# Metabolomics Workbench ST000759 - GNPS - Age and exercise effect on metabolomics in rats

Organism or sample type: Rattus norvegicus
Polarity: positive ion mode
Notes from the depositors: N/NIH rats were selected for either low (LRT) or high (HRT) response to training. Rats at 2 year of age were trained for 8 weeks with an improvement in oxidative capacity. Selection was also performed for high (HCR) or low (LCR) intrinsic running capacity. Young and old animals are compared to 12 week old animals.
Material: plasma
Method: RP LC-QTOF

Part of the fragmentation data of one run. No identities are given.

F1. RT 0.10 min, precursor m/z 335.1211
{"moz": [88.112,98.978,149.021,214.951,256.965,256.990,275.023,275.047,298.893,335.126], "y": [2,3,7,5,14,5,2,2,1,100]}

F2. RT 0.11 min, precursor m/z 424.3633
{"moz": [89.061,133.086,151.097,239.149,259.961,303.966,325.288,364.014,407.336,424.361], "y": [10,16,5,99,8,5,7,11,40,100]}

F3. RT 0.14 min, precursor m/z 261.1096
{"moz": [98.972,99.976,139.995,140.957,140.999,141.033,159.027,159.957,160.028,201.056], "y": [100,24,22,35,22,49,21,17,19,30]}

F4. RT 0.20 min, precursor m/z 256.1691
{"moz": [59.049,84.078,85.037,105.029,127.081,133.081,163.068,195.945,214.146,239.126], "y": [5,6,7,28,20,6,73,8,12,100]}

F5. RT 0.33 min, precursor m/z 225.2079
{"moz": [60.080,88.109,102.123,193.077,207.089], "y": [7,21,100,5,3]}

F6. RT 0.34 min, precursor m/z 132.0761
{"moz": [68.048,72.056,86.059,86.095,87.054,87.077,90.053,114.062,115.045], "y": [3,3,7,29,5,3,100,5,4]}

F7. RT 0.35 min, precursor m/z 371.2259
{"moz": [112.895,114.894,148.961,206.980,207.013,254.825,254.858,288.975,310.996,371.226], "y": [56,42,19,43,100,18,31,35,44,19]}

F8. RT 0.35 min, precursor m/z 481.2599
{"moz": [136.940,218.943,234.917,284.973,300.946,316.920,316.984,382.949,398.923,481.259], "y": [80,51,15,6,53,60,7,11,7,100]}

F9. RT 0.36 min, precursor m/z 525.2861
{"moz": [112.896,114.894,202.969,262.928,278.898,284.972,360.903,360.962,442.908,525.281], "y": [3,7,3,6,14,3,3,7,12,100]}

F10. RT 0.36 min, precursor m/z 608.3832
{"moz": [112.896,268.833,272.824,278.897,292.874,294.872,510.257,510.753,525.929,526.229], "y": [30,22,20,27,33,33,89,26,25,100]}

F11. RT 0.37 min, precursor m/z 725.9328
{"moz": [112.898,136.942,218.939,292.877,294.872,316.926,561.985,627.905,665.864,666.182], "y": [44,45,42,100,76,51,84,69,40,56]}

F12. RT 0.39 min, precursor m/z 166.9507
{"moz": [63.032,94.927,104.060,104.951,106.952,121.085,149.021,152.062,165.069,166.950], "y": [2,1,2,2,2,20,3,9,12,100]}

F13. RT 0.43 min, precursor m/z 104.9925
{"moz": [60.082,61.087,64.020,77.036,104.994], "y": [5,9,70,3,100]}

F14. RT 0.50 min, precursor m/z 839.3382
{"moz": [425.136,453.167,839.340], "y": [34,100,12]}

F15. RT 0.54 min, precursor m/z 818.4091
{"moz": [119.087,281.139,387.181,404.207,415.212,432.239,818.410], "y": [11,6,26,16,100,52,28]}

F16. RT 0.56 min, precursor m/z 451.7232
{"moz": [187.143,341.290,415.333,416.279,416.312,416.338,433.366,434.289,434.323], "y": [4,21,23,18,95,12,18,18,100]}

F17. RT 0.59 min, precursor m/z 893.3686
{"moz": [437.193,453.167,454.169,478.167,479.164,893.368], "y": [5,100,8,8,92,43]}

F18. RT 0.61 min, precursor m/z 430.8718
{"moz": [133.065,135.077,151.072,279.128,281.130,297.134,309.127,413.208,414.189,415.221], "y": [100,10,11,36,11,69,9,27,35,20]}

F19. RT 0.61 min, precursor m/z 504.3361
{"moz": [88.078,88.113,89.117,119.088,415.219,417.218,487.236], "y": [3,100,35,8,8,4,8]}

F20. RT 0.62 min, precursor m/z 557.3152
{"moz": [143.118,143.155,363.131,363.143,372.230,415.215,437.202,497.201,497.254,557.322], "y": [100,38,11,4,11,5,8,61,4,45]}

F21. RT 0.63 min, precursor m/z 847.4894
{"moz": [119.086,120.089,135.081,281.139,282.143,295.118,415.211,416.215,432.238,433.242], "y": [17,6,6,11,5,3,100,98,44,44]}

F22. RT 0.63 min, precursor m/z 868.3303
{"moz": [453.167,454.171], "y": [100,96]}

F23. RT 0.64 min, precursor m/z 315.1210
{"moz": [88.116,105.034,134.066,149.061,159.006,187.108,256.962,280.239,298.236], "y": [5,20,12,100,3,19,8,43,4]}

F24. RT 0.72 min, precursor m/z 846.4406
{"moz": [119.086,135.081,281.139,415.211,432.238,846.441], "y": [12,4,8,100,36,15]}

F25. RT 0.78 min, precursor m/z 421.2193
{"moz": [133.066,153.073,185.096,256.961,257.005,287.147,338.965,341.268,403.342,421.218], "y": [2,7,1,1,2,13,1,1,2,100]}

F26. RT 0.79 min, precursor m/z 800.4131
{"moz": [119.086,135.081,281.140,313.120,369.181,386.209,415.211,432.238,800.409], "y": [12,4,7,16,73,33,100,30,36]}

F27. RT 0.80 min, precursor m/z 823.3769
{"moz": [409.169,437.192,438.195,453.167,454.169,455.165,823.373], "y": [33,100,4,5,3,7,49]}

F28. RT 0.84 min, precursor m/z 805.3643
{"moz": [391.171,437.193,805.368], "y": [13,100,28]}

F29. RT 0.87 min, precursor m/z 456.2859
{"moz": [59.064,88.114,119.088,156.141,375.327,385.309,403.321,421.332,439.345,456.285], "y": [5,33,2,2,4,3,8,8,11,100]}

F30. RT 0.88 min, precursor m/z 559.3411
{"moz": [59.064,101.117,102.129,415.253,499.193,499.262,503.156,541.398,542.381,542.405], "y": [20,13,30,14,26,43,100,11,13,24]}

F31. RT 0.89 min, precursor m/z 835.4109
{"moz": [420.189,421.206,437.192,835.402], "y": [4,100,84,61]}

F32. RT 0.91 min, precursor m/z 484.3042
{"moz": [88.114,100.113,133.064,251.128,403.357,413.343,431.352,449.360,467.372,484.306], "y": [33,11,2,4,4,4,7,5,7,100]}

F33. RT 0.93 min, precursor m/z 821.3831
{"moz": [407.121,407.183,423.160,437.195,453.164,479.239,821.391], "y": [3,100,6,96,27,6,62]}

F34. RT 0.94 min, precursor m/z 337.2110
{"moz": [59.063,133.068,187.109,187.117,216.952,221.155,279.089,319.265,320.167,337.213], "y": [3,11,8,3,9,3,7,4,2,100]}

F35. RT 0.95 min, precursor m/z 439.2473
{"moz": [88.117,119.085,133.064,214.956,261.111,305.176,403.323,421.350,421.358,439.247], "y": [7,100,13,9,71,6,11,8,6,88]}

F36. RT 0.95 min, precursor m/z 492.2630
{"moz": [59.064,88.113,104.102,184.074,363.173,419.233,433.227,474.300,475.293,492.263], "y": [4,27,4,5,11,4,3,4,9,100]}

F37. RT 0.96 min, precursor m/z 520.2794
{"moz": [88.112,184.075,186.080,217.100,438.203,502.317,503.230,520.284], "y": [26,11,8,9,11,6,99,100]}

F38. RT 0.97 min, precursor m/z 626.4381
{"moz": [102.128,230.248,297.244,566.198,566.288,573.431,573.450,590.353,591.470,626.445], "y": [4,100,7,9,15,6,7,5,9,25]}

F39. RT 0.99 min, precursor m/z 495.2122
{"moz": [86.101,99.089,104.111,184.073,185.078,435.158,437.199,477.308,477.328,495.212], "y": [1,1,1,16,6,6,5,3,1,100]}

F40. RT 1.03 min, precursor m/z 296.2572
{"moz": [57.073,149.023,205.086,279.159,296.258], "y": [4,100,12,26,6]}

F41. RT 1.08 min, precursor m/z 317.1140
{"moz": [98.979,196.915,236.244,246.226,256.964,264.243,281.247,282.252,300.259,317.115], "y": [2,6,2,2,23,5,3,24,12,100]}

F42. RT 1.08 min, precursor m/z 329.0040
{"moz": [98.984,153.066,174.992,176.993,250.999,253.000,329.006], "y": [100,5,44,33,23,27,79]}

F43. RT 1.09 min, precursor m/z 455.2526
{"moz": [59.063,88.114,334.971,335.141,391.360,395.136,420.322,437.341,455.257], "y": [58,2,2,2,4,2,2,2,100]}

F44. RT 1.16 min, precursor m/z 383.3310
{"moz": [59.063,81.070,133.065,187.106,195.133,231.101,249.112,301.140,325.282,383.331], "y": [7,3,18,3,3,5,9,66,10,100]}

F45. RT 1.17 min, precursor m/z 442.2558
{"moz": [119.087,133.064,135.080,207.102,263.128,378.345,397.200,442.255], "y": [14,6,5,3,26,4,100,53]}

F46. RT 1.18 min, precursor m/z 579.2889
{"moz": [184.074,185.074,301.143,503.330,520.334,521.339,579.287], "y": [16,6,31,5,14,100,13]}

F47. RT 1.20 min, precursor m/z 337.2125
{"moz": [59.063,119.083,133.066,159.120,161.135,187.113,216.953,277.009,279.094,337.211], "y": [94,5,32,18,8,19,25,24,28,100]}

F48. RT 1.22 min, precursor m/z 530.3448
{"moz": [88.113,263.243,281.246,299.259,317.269,389.267,479.191,513.409,516.310,530.341], "y": [30,4,33,6,20,16,8,14,7,100]}

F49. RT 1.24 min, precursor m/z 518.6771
{"moz": [100.114,184.078,459.246,483.319,483.353,483.388,495.346,500.378,501.281,501.403], "y": [37,76,44,18,89,18,36,100,27,27]}

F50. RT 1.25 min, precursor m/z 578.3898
{"moz": [184.073,502.329,520.339,578.391], "y": [14,6,100,13]}

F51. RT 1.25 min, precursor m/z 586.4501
{"moz": [89.061,133.087,177.109,221.139,287.267,415.255,504.306,527.252,569.423,586.450], "y": [3,5,2,1,1,25,2,3,5,100]}

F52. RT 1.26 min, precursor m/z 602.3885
{"moz": [184.074,526.329,542.316,544.339,602.390], "y": [10,6,3,100,13]}

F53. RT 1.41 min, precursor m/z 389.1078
{"moz": [149.044,191.000,207.032,223.062,265.023,281.050,297.081,329.079,355.069,371.109], "y": [28,7,81,89,17,100,47,8,16,6]}

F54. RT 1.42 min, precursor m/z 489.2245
{"moz": [59.064,105.071,119.081,209.115,416.221,471.342,472.268,472.282,472.402,489.227], "y": [16,12,2,4,7,3,3,8,2,100]}

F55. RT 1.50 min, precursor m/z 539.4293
{"moz": [391.354,457.404,467.382,468.393,485.401,503.410,504.418,521.416,522.418,539.433], "y": [19,7,9,8,8,48,21,100,9,36]}

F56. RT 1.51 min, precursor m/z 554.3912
{"moz": [184.074,478.329,496.340,554.392], "y": [15,7,100,13]}

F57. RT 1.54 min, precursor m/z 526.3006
{"moz": [104.108,133.085,203.003,459.258,478.259,483.236,483.283,509.393,518.325,526.307], "y": [13,9,19,23,14,8,8,31,73,100]}

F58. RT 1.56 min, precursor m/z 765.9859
{"moz": [459.247,518.321,534.287,765.984], "y": [29,100,4,27]}

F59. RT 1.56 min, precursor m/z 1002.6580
{"moz": [104.110,184.074,478.328,496.339,510.355,518.321,754.993,991.669,1002.652], "y": [1,1,1,6,1,3,1,17,100]}

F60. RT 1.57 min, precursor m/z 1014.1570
{"moz": [104.110,459.245,460.252,518.320,519.319,1014.151], "y": [3,36,3,100,19,89]}

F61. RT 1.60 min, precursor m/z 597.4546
{"moz": [104.107,184.072,478.330,496.338,497.338,498.345], "y": [4,12,6,100,6,7]}

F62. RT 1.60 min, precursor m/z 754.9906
{"moz": [104.107,184.073,459.247,478.332,496.340,518.320,754.988], "y": [5,8,19,7,76,100,45]}

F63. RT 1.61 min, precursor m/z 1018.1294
{"moz": [104.108,184.073,478.326,496.338,504.352,510.348,522.352,955.522,1014.927,1018.132], "y": [1,4,2,11,1,1,7,1,1,100]}

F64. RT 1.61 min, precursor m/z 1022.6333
{"moz": [496.341,518.319,519.325,534.299,535.297,536.297,1005.660,1013.662,1014.668,1015.675], "y": [58,86,51,100,62,35,46,35,85,47]}

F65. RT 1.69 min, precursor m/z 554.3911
{"moz": [184.074,478.328,496.340,554.391], "y": [12,7,100,14]}

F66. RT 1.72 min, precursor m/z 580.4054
{"moz": [184.073,504.344,522.356,580.408], "y": [13,7,100,17]}

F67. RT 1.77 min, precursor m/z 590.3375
{"moz": [100.112,165.026,183.041,229.002,379.103,435.170,491.234,532.335,573.452,590.336], "y": [9,5,11,26,10,100,48,6,6,85]}

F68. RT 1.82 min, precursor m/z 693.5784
{"moz": [100.112,184.073,413.269,552.820,553.322,605.184,633.395,633.440,635.402,693.583], "y": [13,9,5,18,29,6,4,33,8,100]}

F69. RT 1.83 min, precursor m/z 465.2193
{"moz": [119.087,197.072,220.124,223.149,235.149,237.163,259.012,281.109,331.146,465.225], "y": [14,13,43,14,100,26,23,13,60,21]}

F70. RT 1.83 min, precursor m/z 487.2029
{"moz": [157.068,219.056,353.129,416.366,427.271,428.288,443.314,443.340,470.391,487.201], "y": [1,12,4,1,1,2,1,1,1,100]}

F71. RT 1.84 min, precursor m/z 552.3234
{"moz": [88.114,184.067,235.147,237.166,492.158,492.295,509.266,535.395,535.424,552.322], "y": [31,3,5,4,13,3,8,5,7,100]}

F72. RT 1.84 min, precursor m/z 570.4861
{"moz": [89.061,133.086,177.112,221.138,283.176,327.202,371.229,511.280,553.430], "y": [11,25,14,4,3,5,100,9,15]}

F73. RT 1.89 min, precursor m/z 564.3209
{"moz": [100.113,220.126,235.148,237.165,331.142,339.244,340.254,465.220,547.276,564.322], "y": [13,8,38,8,21,10,10,11,23,100]}

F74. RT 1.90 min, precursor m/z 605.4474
{"moz": [59.063,88.113,89.117,325.213,532.322,545.294,545.346,545.393,587.174], "y": [6,13,6,100,6,11,5,7,4]}

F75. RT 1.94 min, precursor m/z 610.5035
{"moz": [277.216,279.233,403.356,511.358,539.445,548.305,557.451,575.464,593.478,610.509], "y": [6,17,7,21,8,15,35,100,60,39]}

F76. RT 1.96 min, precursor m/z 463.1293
{"moz": [149.048,207.035,223.065,265.015,266.996,281.052,297.087,355.066,371.103,445.114], "y": [13,31,46,18,17,100,36,27,37,10]}

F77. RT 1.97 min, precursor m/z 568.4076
{"moz": [184.074,492.344,510.356,568.405], "y": [15,7,100,13]}

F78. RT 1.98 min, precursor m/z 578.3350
{"moz": [88.114,119.085,120.092,393.084,399.214,457.204,532.278,533.274,548.304,578.334], "y": [15,6,3,8,3,4,5,21,3,100]}

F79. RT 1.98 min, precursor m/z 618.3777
{"moz": [88.114,474.273,531.273,532.332,533.344,558.347,618.378], "y": [18,1,2,1,2,1,100]}

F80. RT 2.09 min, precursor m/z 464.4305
{"moz": [88.113,207.032,281.051,282.053,292.298,310.314,356.071,372.102,446.303,464.430], "y": [82,14,23,32,38,34,18,19,23,100]}

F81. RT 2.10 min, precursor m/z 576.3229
{"moz": [88.114,119.086,133.065,235.149,263.128,307.118,397.202,411.181,531.276,576.326], "y": [31,18,4,1,7,2,7,3,44,100]}

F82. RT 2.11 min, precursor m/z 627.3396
{"moz": [97.078,139.090,139.131,526.375,531.283,574.148,592.165,610.237,610.286,627.338], "y": [59,8,13,10,10,22,22,19,11,100]}

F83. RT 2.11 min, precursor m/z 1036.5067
{"moz": [119.086,397.200,411.182,531.274,548.300,1036.507], "y": [4,7,4,100,49,40]}

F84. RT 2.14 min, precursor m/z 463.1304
{"moz": [207.030,223.063,265.021,266.996,281.052,297.084,341.020,355.067,371.104,463.132], "y": [24,44,15,21,100,32,14,40,27,13]}

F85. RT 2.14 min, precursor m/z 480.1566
{"moz": [207.032,223.063,266.998,281.051,297.082,355.069,371.102,445.118,463.131,480.154], "y": [41,84,15,100,50,35,40,13,51,19]}

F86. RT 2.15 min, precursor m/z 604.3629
{"moz": [74.099,116.143,341.308,397.209,487.269,487.290,531.260,541.318,546.352,604.359], "y": [8,1,4,1,5,3,1,1,24,100]}

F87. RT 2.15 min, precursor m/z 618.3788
{"moz": [88.113,531.275,618.378], "y": [32,3,100]}

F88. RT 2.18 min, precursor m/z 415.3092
{"moz": [295.195,355.214,355.248], "y": [100,13,7]}

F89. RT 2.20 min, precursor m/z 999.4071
{"moz": [511.199,524.385,525.366,546.330,546.358,547.343,548.368,553.273,939.492,999.417], "y": [46,4,5,4,12,10,5,4,5,100]}

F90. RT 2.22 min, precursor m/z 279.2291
{"moz": [98.976,149.023,158.997,159.033,201.047,205.086,219.055,219.091,279.231], "y": [100,49,34,87,29,4,14,24,19]}

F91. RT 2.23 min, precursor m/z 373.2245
{"moz": [81.072,246.228,264.240,295.194,338.277,338.300,355.207,355.266,356.110,373.228], "y": [13,38,36,100,24,21,29,12,15,34]}

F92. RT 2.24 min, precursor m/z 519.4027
{"moz": [239.162,295.197,301.213,314.283,459.247,460.235,460.255,460.283,502.393,519.398], "y": [6,4,4,3,3,5,7,3,5,100]}

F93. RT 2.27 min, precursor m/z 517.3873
{"moz": [237.143,239.160,271.197,301.213,303.231,321.239,397.188,405.126,461.186,517.381], "y": [12,6,2,3,2,4,2,4,17,100]}

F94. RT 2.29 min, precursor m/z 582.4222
{"moz": [184.074,506.363,524.372,582.425], "y": [11,7,100,13]}

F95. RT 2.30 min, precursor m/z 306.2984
{"moz": [88.112,89.061,107.072,113.059,219.174,289.275,306.301], "y": [9,35,100,5,9,76,35]}

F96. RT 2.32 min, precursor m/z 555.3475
{"moz": [104.108,184.074,312.128,354.166,421.208,497.344,506.370,520.334,522.357,538.351], "y": [11,44,13,8,9,7,6,15,17,100]}

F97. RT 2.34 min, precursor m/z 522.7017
{"moz": [86.098,88.114,104.106,125.000,184.074,504.347,504.385,504.421,505.408,506.349], "y": [24,15,16,15,100,74,21,13,16,47]}

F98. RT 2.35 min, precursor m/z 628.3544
{"moz": [89.061,133.086,221.137,415.253,465.236,487.283,546.353,568.330,611.477,628.351], "y": [10,24,11,84,26,33,93,14,20,100]}

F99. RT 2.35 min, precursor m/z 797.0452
{"moz": [104.108,184.073,487.278,506.353,524.369,546.351,797.035], "y": [4,6,18,4,79,100,64]}

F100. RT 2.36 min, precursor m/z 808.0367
{"moz": [487.278,546.354,808.031], "y": [25,100,28]}

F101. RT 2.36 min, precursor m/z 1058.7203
{"moz": [524.371,525.378,538.383,546.350,1047.724,1058.718], "y": [6,1,1,3,23,100]}

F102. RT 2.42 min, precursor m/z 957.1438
{"moz": [104.108,487.281,524.376,546.353,547.357,562.327,617.181,816.018,901.467,957.144], "y": [5,6,1,38,2,2,3,18,4,100]}

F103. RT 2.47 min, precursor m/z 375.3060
{"moz": [101.060,256.964,315.230,357.302], "y": [4,6,16,100]}

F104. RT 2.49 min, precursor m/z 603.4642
{"moz": [59.067,100.114,101.111,321.211,323.279,433.153,434.156,542.230,545.323,603.469], "y": [4,5,5,88,8,6,12,11,7,100]}

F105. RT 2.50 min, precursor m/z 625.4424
{"moz": [59.062,104.110,184.073,503.140,506.352,524.366,563.298,565.179,565.231,625.442], "y": [14,3,3,2,5,30,4,10,3,100]}

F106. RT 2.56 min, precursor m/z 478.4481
{"moz": [88.074,88.113,418.185,443.348,460.391,461.384,478.445], "y": [6,99,7,10,7,4,100]}

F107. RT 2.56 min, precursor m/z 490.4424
{"moz": [83.088,100.113,195.124,309.213,310.194,310.213,370.239,391.338,473.326,490.449], "y": [2,26,2,7,1,6,4,4,2,100]}

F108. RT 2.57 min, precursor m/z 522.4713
{"moz": [88.114,104.108,184.074,449.139,487.405,504.332,504.363,505.216,520.726,522.471], "y": [36,13,93,14,31,30,15,22,20,100]}

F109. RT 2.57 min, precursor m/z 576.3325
{"moz": [119.086,133.064,263.128,307.119,397.202,411.182,531.272,558.462,576.329], "y": [30,7,9,4,13,7,100,4,74]}

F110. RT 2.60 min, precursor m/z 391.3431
{"moz": [149.023,167.033,195.122,279.161], "y": [100,11,8,6]}

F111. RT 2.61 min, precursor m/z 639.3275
{"moz": [337.025,339.029,394.090,395.091,471.124,526.183,527.186,582.244,583.248,622.316], "y": [4,4,4,4,4,11,26,23,100,8]}

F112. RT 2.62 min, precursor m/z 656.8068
{"moz": [525.180,527.183,581.240,582.241,583.248,637.304,639.311,640.316,654.329,656.809], "y": [8,9,28,8,34,75,100,4,9,22]}

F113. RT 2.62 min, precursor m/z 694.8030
{"moz": [59.064,100.114,525.179,579.534,581.244,637.308,656.277,684.103,686.290,694.798], "y": [6,8,7,100,28,52,21,4,10,42]}

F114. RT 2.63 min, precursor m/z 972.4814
{"moz": [581.241,637.304,654.330,972.480], "y": [17,100,30,24]}

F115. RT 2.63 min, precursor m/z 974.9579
{"moz": [525.178,581.243,637.304,638.308,639.307,654.330,659.285,966.433,974.954], "y": [3,17,100,9,7,21,76,4,75]}

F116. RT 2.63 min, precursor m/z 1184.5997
{"moz": [397.202,531.275,548.301,637.306,1184.599], "y": [5,100,11,8,47]}

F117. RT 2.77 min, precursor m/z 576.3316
{"moz": [119.086,133.065,263.127,307.118,397.201,411.180,531.274,576.332], "y": [31,6,11,4,11,7,100,55]}

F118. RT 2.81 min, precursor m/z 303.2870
{"moz": [88.116,107.070,138.969,139.004,175.145,181.014,199.026,220.972,261.164,303.285], "y": [62,37,67,56,31,76,100,29,52,54]}
